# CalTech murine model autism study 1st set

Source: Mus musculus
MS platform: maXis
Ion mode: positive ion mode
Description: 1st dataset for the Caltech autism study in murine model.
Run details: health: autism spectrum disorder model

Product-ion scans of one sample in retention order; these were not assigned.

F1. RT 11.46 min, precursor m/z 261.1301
[
261.1323 | 1000
80.9464 | 88
219.1617 | 70
198.0519 | 57
220.8611 | 57
90.9773 | 55
175.0902 | 53
244.1699 | 44
199.0631 | 42
259.0989 | 42
219.1120 | 37
218.1620 | 35
]

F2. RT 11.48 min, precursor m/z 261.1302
[
261.1317 | 1000
233.8994 | 100
80.9481 | 88
161.0989 | 56
222.8405 | 46
259.1003 | 44
178.8743 | 33
115.9626 | 29
]

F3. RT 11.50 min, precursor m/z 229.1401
[
229.1381 | 1000
186.0910 | 92
200.9732 | 81
181.9835 | 79
137.9831 | 74
174.1133 | 63
156.9810 | 56
108.0399 | 54
175.1099 | 54
118.9657 | 50
159.9522 | 50
211.1272 | 38
184.8842 | 36
163.9605 | 32
189.1238 | 29
]

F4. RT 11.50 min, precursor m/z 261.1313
[
261.1337 | 1000
152.1057 | 211
194.0139 | 121
218.1633 | 121
203.0818 | 113
221.1142 | 113
80.9463 | 98
259.1183 | 82
]

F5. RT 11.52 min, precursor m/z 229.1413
[
229.1394 | 1000
184.8866 | 109
129.0698 | 88
154.0779 | 85
186.9747 | 79
157.0813 | 62
130.1132 | 53
]

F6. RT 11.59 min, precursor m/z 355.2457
[
355.2473 | 1000
155.0798 | 101
94.9982 | 94
110.0729 | 94
220.1387 | 94
256.1111 | 94
171.8922 | 78
242.0058 | 75
216.9161 | 72
163.0007 | 65
219.2136 | 65
158.9607 | 62
353.1637 | 62
268.1451 | 59
317.1649 | 59
255.1443 | 55
256.0804 | 55
166.1086 | 52
]

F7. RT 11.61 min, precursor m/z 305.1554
[
305.1548 | 1000
303.1383 | 249
80.9442 | 231
189.0872 | 150
80.9297 | 127
212.2316 | 121
194.8873 | 116
303.0809 | 116
303.1983 | 116
101.0715 | 110
190.8688 | 110
303.0588 | 110
263.8128 | 104
]

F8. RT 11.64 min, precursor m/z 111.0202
[
97.0083 | 1000
78.9986 | 264
109.0202 | 259
100.0129 | 178
106.0083 | 178
111.0185 | 167
101.9387 | 86
100.9499 | 66
]

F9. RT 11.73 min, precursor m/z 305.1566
[
305.1599 | 1000
138.9050 | 420
303.1296 | 187
298.8658 | 156
283.9093 | 152
80.9469 | 145
190.0514 | 99
267.1380 | 95
190.0195 | 92
299.9605 | 85
281.9071 | 74
181.0905 | 67
212.2313 | 64
253.9079 | 64
265.1269 | 60
]

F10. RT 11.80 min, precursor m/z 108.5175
[
98.5110 | 1000
96.0072 | 648
80.9230 | 324
]

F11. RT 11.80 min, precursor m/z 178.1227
[
178.1239 | 1000
160.0826 | 94
135.9245 | 87
123.0858 | 73
162.1021 | 69
119.0432 | 52
]

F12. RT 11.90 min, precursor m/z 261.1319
[
261.1293 | 1000
243.8532 | 67
196.1984 | 62
80.9481 | 55
135.0030 | 53
235.8665 | 48
97.0779 | 46
239.9158 | 41
201.1183 | 34
220.8615 | 34
214.1303 | 30
230.8590 | 30
]

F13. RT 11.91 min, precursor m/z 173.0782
[
173.0777 | 1000
130.0582 | 41
86.0972 | 33
]

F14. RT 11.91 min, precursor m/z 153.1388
[
153.1375 | 1000
110.0721 | 103
109.0169 | 79
113.1056 | 68
126.0933 | 53
111.0413 | 34
]

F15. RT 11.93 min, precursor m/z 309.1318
[
309.1288 | 1000
242.1156 | 115
130.0448 | 99
205.1330 | 95
125.0777 | 86
201.9807 | 86
302.1864 | 79
190.8933 | 76
176.0648 | 66
138.9029 | 59
249.0634 | 53
293.1267 | 43
]

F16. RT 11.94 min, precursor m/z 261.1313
[
261.1312 | 1000
160.1368 | 62
176.0802 | 60
218.1669 | 52
202.1009 | 49
145.0632 | 45
154.9678 | 45
221.8712 | 37
219.1299 | 33
228.8960 | 33
]

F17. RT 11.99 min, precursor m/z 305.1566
[
305.1576 | 1000
303.1403 | 177
168.0342 | 78
258.0134 | 73
138.9124 | 68
135.0036 | 66
90.9266 | 61
193.9040 | 61
243.0774 | 61
303.0695 | 61
140.0824 | 58
90.9800 | 48
204.9310 | 43
303.1946 | 43
260.1142 | 40
303.2256 | 40
213.2435 | 33
261.0248 | 30
]

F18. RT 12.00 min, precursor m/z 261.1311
[
261.1308 | 1000
210.8609 | 75
220.8528 | 75
189.0961 | 71
90.9709 | 64
219.0674 | 64
243.1268 | 62
120.0448 | 59
201.9618 | 57
219.0920 | 55
221.1085 | 48
218.1668 | 41
82.9425 | 39
203.7725 | 37
125.0225 | 34
]

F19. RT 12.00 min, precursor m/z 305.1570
[
305.1563 | 1000
80.9462 | 353
212.2387 | 133
303.2314 | 110
244.8392 | 81
280.8302 | 69
122.0594 | 66
91.0562 | 64
252.9051 | 64
91.0420 | 58
247.1457 | 58
290.1634 | 55
285.8103 | 49
303.1343 | 46
245.1519 | 40
]

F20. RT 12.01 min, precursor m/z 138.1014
[
138.1031 | 1000
127.0326 | 128
95.0840 | 124
111.0682 | 116
80.9489 | 91
118.9610 | 91
]

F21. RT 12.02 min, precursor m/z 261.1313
[
261.1306 | 1000
219.1242 | 86
80.9370 | 77
218.1271 | 67
217.1231 | 57
123.0796 | 50
90.9722 | 48
159.0151 | 48
254.8932 | 48
185.8501 | 45
215.8851 | 45
219.1551 | 41
190.0813 | 38
220.9325 | 38
]

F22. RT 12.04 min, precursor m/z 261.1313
[
261.1320 | 1000
126.9694 | 44
216.0689 | 44
219.9800 | 44
90.9717 | 42
180.9206 | 42
237.9949 | 42
189.0079 | 39
178.1245 | 37
239.8797 | 35
164.0815 | 33
171.0680 | 29
245.1515 | 29
]

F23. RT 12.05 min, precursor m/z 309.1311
[
309.1335 | 1000
245.0670 | 126
184.0587 | 119
167.0334 | 107
189.1301 | 104
242.8422 | 104
203.0200 | 96
205.0865 | 96
307.1782 | 93
82.9424 | 89
263.1122 | 89
80.9465 | 85
142.8996 | 85
128.0042 | 78
138.9027 | 78
268.1079 | 78
184.8892 | 74
228.9152 | 70
]

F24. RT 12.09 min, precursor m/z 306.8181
[
305.1597 | 1000
80.9470 | 233
305.2981 | 156
90.9758 | 106
235.9093 | 100
137.0118 | 90
305.2715 | 90
212.0605 | 76
269.8620 | 76
130.0378 | 73
213.2306 | 73
197.0625 | 56
247.8766 | 56
305.2284 | 43
138.9065 | 40
184.8873 | 37
]

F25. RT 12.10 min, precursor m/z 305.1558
[
305.1550 | 1000
303.1412 | 553
80.9484 | 323
287.1292 | 148
162.1123 | 125
148.0406 | 117
156.8633 | 105
162.0762 | 97
186.8826 | 97
212.2397 | 97
205.0139 | 93
248.0930 | 89
201.1635 | 78
151.0102 | 70
210.8829 | 70
264.1106 | 70
187.0578 | 66
269.8661 | 66
]

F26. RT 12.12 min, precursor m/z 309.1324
[
309.1288 | 1000
140.9046 | 140
190.9034 | 99
238.0679 | 90
274.0878 | 87
143.0897 | 84
132.0754 | 81
250.0890 | 81
80.9508 | 67
237.1080 | 61
142.9371 | 55
168.0325 | 49
279.8709 | 49
173.0730 | 41
]

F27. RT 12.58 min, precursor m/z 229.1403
[
229.1420 | 1000
163.9675 | 108
129.9358 | 41
159.9702 | 40
161.0142 | 39
184.8895 | 39
145.9580 | 30
186.0576 | 27
187.9588 | 27
119.9737 | 21
186.9805 | 18
206.9953 | 18
167.0645 | 17
226.9365 | 15
129.9590 | 13
]

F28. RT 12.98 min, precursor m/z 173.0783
[
173.0778 | 1000
113.0656 | 71
130.0585 | 50
]

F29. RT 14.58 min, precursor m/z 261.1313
[
261.1280 | 1000
125.0315 | 73
199.0586 | 53
251.9102 | 53
245.8186 | 50
147.0436 | 48
173.0754 | 36
90.9773 | 34
147.0789 | 31
80.9453 | 30
221.1293 | 28
]

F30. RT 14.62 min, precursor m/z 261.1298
[
261.1300 | 1000
152.0694 | 133
138.0996 | 117
177.1100 | 117
123.9449 | 110
202.0235 | 110
245.1421 | 110
191.0988 | 102
205.0986 | 102
82.9440 | 87
133.0634 | 80
159.1047 | 80
189.0948 | 80
217.1618 | 72
259.2222 | 72
157.0968 | 61
181.1071 | 53
]

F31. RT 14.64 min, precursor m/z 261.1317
[
261.1325 | 1000
193.1225 | 176
206.1216 | 151
119.0852 | 141
238.0093 | 126
144.9824 | 111
123.0463 | 101
152.9843 | 101
219.1057 | 101
179.0911 | 95
121.0647 | 90
218.1372 | 90
221.1333 | 90
124.0854 | 85
180.1126 | 65
]

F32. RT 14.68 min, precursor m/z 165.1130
[
165.1113 | 1000
124.0880 | 254
148.0891 | 165
122.0626 | 110
107.0622 | 100
80.9445 | 96
142.9699 | 96
154.9543 | 93
125.0835 | 82
133.9775 | 79
149.0837 | 79
119.9734 | 76
90.9362 | 62
]

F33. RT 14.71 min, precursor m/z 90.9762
[
88.0044 | 1000
88.5027 | 332
89.0079 | 185
]

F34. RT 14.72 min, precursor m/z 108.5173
[
98.0119 | 1000
107.0145 | 543
106.0124 | 471
88.0040 | 457
]

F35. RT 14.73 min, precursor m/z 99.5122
[
97.0089 | 1000
88.0042 | 525
87.0024 | 246
98.0062 | 100
78.9984 | 92
92.9479 | 78
96.0078 | 52
97.0691 | 47
74.9359 | 44
]

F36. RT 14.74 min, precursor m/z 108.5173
[
98.0134 | 1000
80.9428 | 186
89.0077 | 146
106.0164 | 102
96.0076 | 97
104.0327 | 49
]

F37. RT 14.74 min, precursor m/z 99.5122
[
97.0094 | 1000
88.0045 | 130
87.0054 | 108
97.0514 | 55
92.9466 | 49
79.0010 | 41
83.9953 | 38
96.0086 | 24
97.1329 | 24
]

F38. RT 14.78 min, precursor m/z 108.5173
[
98.0133 | 1000
95.0121 | 317
96.0097 | 262
87.0035 | 203
86.0058 | 162
97.0073 | 127
106.0130 | 90
94.9446 | 63
88.0041 | 58
97.9732 | 58
78.9983 | 51
100.0147 | 35
97.0272 | 33
89.9511 | 32
]

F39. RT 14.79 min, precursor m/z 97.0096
[
95.0107 | 1000
94.0123 | 843
85.0075 | 687
87.0052 | 313
83.9346 | 301
]

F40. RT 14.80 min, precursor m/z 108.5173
[
98.0133 | 1000
96.0092 | 789
87.0026 | 627
95.0112 | 625
86.0055 | 426
106.0163 | 299
97.0100 | 262
107.0172 | 212
105.0310 | 153
100.0189 | 127
77.9990 | 124
99.0144 | 116
105.0127 | 87
85.9184 | 85
85.9487 | 79
88.0038 | 71
104.0098 | 63
]

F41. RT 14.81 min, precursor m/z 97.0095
[
87.0034 | 1000
86.0068 | 544
95.0108 | 485
85.0075 | 279
97.0103 | 243
77.9966 | 199
88.0039 | 176
]

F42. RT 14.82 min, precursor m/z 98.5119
[
96.0092 | 1000
87.0040 | 892
97.0099 | 382
77.9989 | 109
88.0052 | 87
86.0077 | 82
95.0103 | 79
79.0184 | 24
77.0003 | 23
92.9531 | 22
]

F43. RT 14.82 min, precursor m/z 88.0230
[
86.0063 | 1000
79.0069 | 505
78.0005 | 312
85.9855 | 140
]

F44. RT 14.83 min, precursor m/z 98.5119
[
87.0041 | 1000
96.0088 | 931
97.0093 | 130
86.0061 | 119
95.0120 | 100
77.9985 | 78
90.9483 | 51
88.0211 | 25
88.0037 | 23
]

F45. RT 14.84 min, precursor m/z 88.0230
[
86.0050 | 1000
77.9962 | 137
79.0024 | 119
77.0015 | 100
]

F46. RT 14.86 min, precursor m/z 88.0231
[
86.0057 | 1000
78.0001 | 101
77.0684 | 98
74.9764 | 83
]

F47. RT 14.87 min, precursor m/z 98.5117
[
96.0091 | 1000
87.0039 | 896
86.0060 | 95
77.9979 | 69
90.9483 | 53
95.0116 | 44
82.9977 | 23
90.0093 | 22
]

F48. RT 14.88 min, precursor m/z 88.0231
[
86.0074 | 1000
77.9987 | 147
85.0077 | 135
88.0238 | 75
]

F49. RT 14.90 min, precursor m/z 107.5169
[
93.0198 | 1000
86.0069 | 544
84.0172 | 236
105.0302 | 203
95.0125 | 198
79.0208 | 192
98.9486 | 181
74.9734 | 176
97.9867 | 126
87.0035 | 121
97.9549 | 110
88.9526 | 71
]

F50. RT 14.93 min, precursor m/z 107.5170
[
86.0059 | 1000
93.0205 | 672
84.0173 | 372
97.9511 | 327
95.0093 | 319
87.0030 | 301
105.0325 | 301
105.0458 | 292
75.0108 | 248
100.0742 | 248
76.9997 | 239
94.0229 | 212
88.9428 | 159
104.9988 | 133
]

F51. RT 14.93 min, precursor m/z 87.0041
[
87.0034 | 1000
82.9452 | 60
]

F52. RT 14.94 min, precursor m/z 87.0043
[
87.0042 | 1000
77.9983 | 77
84.9606 | 35
82.9971 | 10
81.9383 | 7
83.8768 | 6
79.0171 | 6
]

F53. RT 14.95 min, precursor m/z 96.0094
[
87.0041 | 1000
86.0068 | 453
96.0091 | 327
90.9477 | 223
77.0001 | 37
85.9796 | 33
88.9504 | 27
77.9976 | 23
78.0338 | 23
85.0067 | 23
]

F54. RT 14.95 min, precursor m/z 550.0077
[
538.5012 | 1000
526.9935 | 781
527.4937 | 269
539.0057 | 182
539.5040 | 163
115.9596 | 121
133.9691 | 94
526.4969 | 74
131.9759 | 60
537.5046 | 58
527.9943 | 48
536.9946 | 47
525.9946 | 42
433.9523 | 39
537.9890 | 36
464.7208 | 30
453.9542 | 29
442.1084 | 28
]

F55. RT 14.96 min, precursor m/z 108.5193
[
87.0042 | 1000
96.0096 | 659
86.0070 | 108
99.9476 | 92
95.0110 | 67
105.0145 | 63
77.9991 | 57
90.9475 | 52
99.0143 | 35
100.9436 | 22
]

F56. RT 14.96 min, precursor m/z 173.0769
[
173.0794 | 1000
148.0194 | 622
84.9585 | 423
113.9646 | 388
132.0035 | 363
159.9700 | 358
90.9039 | 353
92.9036 | 323
150.0131 | 308
122.0170 | 279
84.9438 | 274
141.9509 | 274
108.9148 | 264
149.9380 | 264
131.9720 | 239
164.9839 | 219
131.9514 | 199
131.9285 | 174
]

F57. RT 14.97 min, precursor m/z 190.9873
[
164.9848 | 1000
148.9904 | 207
162.9913 | 124
165.9673 | 67
188.9224 | 64
170.9652 | 58
88.9527 | 57
116.9675 | 55
146.9713 | 54
121.9690 | 48
167.9762 | 48
123.9641 | 47
109.9911 | 40
159.9652 | 37
107.9746 | 36
125.9679 | 36
137.0106 | 36
126.9584 | 34
]

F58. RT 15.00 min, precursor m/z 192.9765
[
164.9855 | 1000
192.9764 | 360
148.9907 | 186
135.0487 | 121
107.0495 | 101
146.9952 | 99
90.9479 | 95
170.9718 | 88
115.9514 | 81
162.9906 | 77
146.9710 | 74
148.9716 | 74
150.9932 | 59
168.9483 | 59
90.9048 | 55
145.9532 | 52
167.0227 | 52
191.0043 | 50
]

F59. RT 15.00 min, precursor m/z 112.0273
[
87.0042 | 1000
96.0094 | 728
99.0130 | 133
90.9475 | 124
97.0101 | 102
99.9481 | 92
77.9995 | 70
88.0046 | 54
105.0140 | 41
108.9585 | 38
106.0148 | 37
100.9439 | 30
]

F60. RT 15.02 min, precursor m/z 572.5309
[
526.5151 | 1000
539.5057 | 846
540.0004 | 377
540.7347 | 362
498.2234 | 323
528.7424 | 308
500.2732 | 300
379.2697 | 261
441.7905 | 261
460.0674 | 261
527.5756 | 261
532.0148 | 246
501.4038 | 238
508.4337 | 238
95.0125 | 231
516.2953 | 231
436.3120 | 223
503.6686 | 223
]
